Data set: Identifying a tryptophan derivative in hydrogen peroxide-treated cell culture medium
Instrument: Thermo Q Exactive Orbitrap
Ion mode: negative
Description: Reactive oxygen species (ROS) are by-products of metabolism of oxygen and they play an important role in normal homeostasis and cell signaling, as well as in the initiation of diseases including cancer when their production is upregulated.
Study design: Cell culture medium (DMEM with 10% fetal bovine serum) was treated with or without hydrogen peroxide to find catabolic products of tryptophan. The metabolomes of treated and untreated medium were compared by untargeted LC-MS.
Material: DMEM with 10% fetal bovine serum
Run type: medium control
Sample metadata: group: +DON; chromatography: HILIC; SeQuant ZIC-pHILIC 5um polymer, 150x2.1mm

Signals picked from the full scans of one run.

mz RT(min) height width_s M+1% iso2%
71.5411 24.61 8.3e4 14 - -
246.8979 24.61 8.1e4 29 - -
88.3858 24.61 8.0e4 25 - -
809.7902 24.61 7.3e4 20 - -
100.5635 24.61 6.9e4 26 - -
506.6269 24.61 6.1e4 23 - -
124.9707 24.64 1.9e5 32 - -
716.7899 24.64 1.8e5 18 - -
82.9736 24.64 1.6e5 10 - -
577.8523 24.64 1.6e5 17 - -
864.7207 24.64 1.5e5 19 - -
655.2917 24.64 1.5e5 21 - -
789.7810 24.64 1.5e5 16 - -
853.7561 24.64 1.4e5 17 - -
950.6889 24.64 1.4e5 16 - -
485.3526 24.64 1.3e5 17 - -
650.8439 24.64 1.3e5 21 - -
417.8558 24.64 1.3e5 25 - -
226.2687 24.64 1.3e5 15 - -
85.4531 24.64 1.3e5 10 - -
182.9992 24.64 1.3e5 18 - -
241.9212 24.64 1.2e5 28 - -
364.8797 24.64 1.2e5 26 - -
112.0220 24.64 1.1e5 24 - -
780.7631 24.64 1.1e5 19 - -
279.3430 24.64 1.1e5 22 - -
538.3348 24.64 1.1e5 17 - -
186.9974 24.64 9.3e4 28 - -
878.2102 24.64 9.2e4 19 - -
115.4432 24.64 8.6e4 29 - -
829.7998 24.64 8.5e4 18 - -
93.2430 24.64 8.4e4 18 - -
756.8085 24.64 8.2e4 19 - -
642.3278 24.64 8.1e4 8 - -
223.5106 24.64 7.9e4 26 - -
178.9621 24.64 7.4e4 24 - -
692.7828 24.64 7.0e4 21 - -
754.4184 24.64 7.0e4 12 - -
365.8695 24.64 6.8e4 20 - -
68.9590 24.64 6.3e4 26 - -
463.8713 24.68 1.8e5 23 - -
760.7537 24.68 1.8e5 18 - -
122.9916 24.68 1.8e5 32 - -
789.4071 24.68 1.7e5 20 - -
348.0051 24.68 1.6e5 21 - -
860.0498 24.68 1.6e5 12 - -
811.7646 24.68 1.5e5 22 - -
822.7557 24.68 1.5e5 19 - -
866.7191 24.68 1.5e5 12 - -
168.9722 24.68 1.4e5 26 - -
452.3797 24.68 1.3e5 21 - -
703.8265 24.68 1.3e5 22 - -
664.3093 24.68 1.2e5 10 - -
409.8670 24.68 1.2e5 27 - -
461.7668 24.68 1.2e5 26 - -
705.7732 24.68 1.1e5 13 - -
402.3720 24.68 1.1e5 25 - -
727.7800 24.68 1.1e5 18 - -
258.5590 24.68 1.1e5 24 - -
792.2426 24.68 9.9e4 14 - -
719.0974 24.68 9.7e4 12 - -
825.2291 24.68 9.6e4 17 - -
269.0048 24.68 8.9e4 24 - -
840.7924 24.68 8.2e4 14 - -
820.7816 24.68 8.1e4 19 - -
283.9128 24.68 7.9e4 28 - -
138.4238 24.68 7.8e4 30 - -
764.7920 24.68 6.6e4 14 - -
661.4530 24.68 6.2e4 14 - -
200.9442 24.68 6.2e4 8 - -
92.8240 24.68 5.9e4 20 - -
108.6577 24.68 5.8e4 21 - -
81.9685 24.68 5.2e4 21 - -
767.4153 24.71 1.8e5 15 - -
84.9896 24.71 1.7e5 33 - -
166.9947 24.71 1.6e5 26 - -
348.0009 24.71 1.6e5 25 - -
505.3620 24.71 1.5e5 22 - -
410.3881 24.71 1.3e5 19 - -
473.8464 24.71 1.2e5 21 - -
569.3348 24.71 1.2e5 23 89 -
833.7453 24.71 1.2e5 16 - -
185.9753 24.71 1.2e5 30 - -
714.8168 24.71 1.2e5 25 - -
312.8873 24.71 1.1e5 13 - -
242.9447 24.71 1.0e5 26 - -
906.7356 24.71 1.0e5 19 - -
185.0121 24.71 1.0e5 37 - -
123.0165 24.71 1.0e5 26 - -
432.8566 24.71 9.9e4 19 - -
115.4421 24.71 8.8e4 24 - -
653.3182 24.71 8.1e4 10 - -
207.0031 24.71 7.3e4 29 - -
95.9616 24.71 6.9e4 17 - -
73.2589 24.71 6.4e4 24 - -
320.9028 24.71 6.3e4 17 - -
970.6848 24.71 6.2e4 19 - -
161.9512 24.71 6.2e4 13 - -
111.1259 24.71 4.7e4 18 - -
353.8885 24.74 1.7e5 30 - -
145.0064 24.74 1.6e5 27 - -
150.9615 24.74 1.6e5 28 - -
516.3529 24.74 1.6e5 25 - -
450.8421 24.74 1.3e5 23 - -
368.0115 24.74 1.2e5 17 - -
724.7759 24.74 1.2e5 14 - -
725.8089 24.74 1.2e5 23 - -
208.9536 24.74 1.2e5 32 - -
185.0134 24.74 1.0e5 28 - -
692.8351 24.74 1.0e5 22 - -
81.0140 24.74 8.9e4 26 - -
362.8915 24.74 8.8e4 25 - -
441.0285 24.74 8.7e4 24 - -
442.8910 24.74 8.3e4 28 - -
226.2664 24.74 8.0e4 31 - -
502.8872 24.74 7.7e4 13 - -
875.7362 24.74 6.9e4 12 - -
523.8209 24.74 6.4e4 19 - -
80.0235 24.74 5.8e4 33 - -
144.9433 24.78 1.3e5 9 - -
82.9736 24.78 1.2e5 12 - -
326.8918 24.78 1.1e5 32 - -
558.3440 24.78 1.0e5 6 - -
905.0456 24.78 9.2e4 12 - -
330.8707 24.78 7.8e4 31 - -
273.1418 24.78 6.5e4 32 - -
356.8849 24.81 1.5e5 29 - -
332.9012 24.81 1.2e5 17 - -
418.8665 24.81 8.9e4 12 - -
163.0343 24.81 5.2e4 8 - -
91.0389 24.83 1.4e5 42 - -
342.8977 24.83 1.0e5 17 - -
264.8988 24.83 9.1e4 43 - -
314.9132 24.83 8.9e4 6 - -
438.8654 24.83 8.5e4 36 - -
375.8696 24.83 4.7e4 11 - -
92.0243 24.85 8.3e4 142 - -
355.8727 24.85 6.9e4 9 - -
350.8702 24.85 4.2e4 19 - -
434.8438 24.87 8.1e4 17 - -
145.0067 24.87 7.7e4 10 - -
80.0238 24.87 4.6e4 10 - -
386.8807 24.87 4.2e4 12 - -
395.8799 24.87 3.4e4 7 - -
273.9097 24.87 3.4e4 12 - -
303.9027 24.89 1.6e5 38 - -
328.8793 24.89 1.4e5 48 - -
224.9060 24.89 9.9e4 49 - -
398.8729 24.89 8.1e4 5 - -
196.9350 24.89 7.3e4 23 - -
226.9363 24.89 5.5e4 15 - -
306.9217 24.91 5.1e4 14 - -
283.2644 24.91 4.6e4 15 - -
370.8725 24.91 2.5e4 7 - -
91.0389 24.93 1.4e5 6 - -
93.0178 24.93 7.7e4 76 - -
101.0231 24.93 3.4e4 5 - -
163.0729 24.93 2.8e4 12 - -
109.0396 24.95 1.6e5 5 - -
132.0556 24.95 7.0e4 9 - -
91.0290 24.95 5.1e4 23 - -
133.0509 24.95 4.0e4 10 - -
150.0662 24.95 3.8e4 5 - -
288.8869 24.95 3.5e4 9 - -
370.8635 24.95 3.5e4 6 - -
68.0130 24.95 3.4e4 9 - -
120.0556 24.95 2.7e4 17 - -
182.9549 24.95 2.2e4 20 - -
262.9074 24.97 1.8e5 31 - -
158.9432 24.97 5.6e4 19 - -
310.8775 24.97 5.0e4 19 - -
94.9626 24.97 4.9e4 29 - -
212.9575 24.97 3.8e4 15 - -
244.9055 24.99 7.9e4 17 - -
146.9853 24.99 4.0e4 18 - -
78.2935 24.99 1.8e4 7 - -
83.0240 25.01 1.3e5 16 - -
158.9337 25.01 1.2e5 30 - -
149.0459 25.01 2.1e4 10 - -
114.9852 25.01 1.8e4 17 - -
306.0613 25.01 1.7e4 8 - -
318.9225 25.01 1.7e4 9 - -
118.9410 25.03 1.7e5 27 - -
98.0237 25.03 5.5e4 239 - -
145.0510 25.03 5.1e4 9 - -
196.8662 25.03 2.4e4 96 - -
142.9622 25.03 2.4e4 16 - -
80.0687 25.03 1.9e4 5 - -
130.0400 25.03 1.8e4 12 - -
140.9646 25.05 1.4e5 31 - -
240.9495 25.05 3.0e4 14 - -
184.9229 25.05 2.1e4 8 - -
144.9435 25.05 1.9e4 19 - -
134.9845 25.07 9.7e4 25 - -
286.0470 25.07 6.7e4 54 - -
160.9640 25.10 6.1e4 22 - -
178.9746 25.12 5.8e4 29 - -
91.0389 25.14 1.3e5 5 - -
125.8992 25.14 9.8e4 158 - -
194.9516 25.14 5.7e4 32 - -
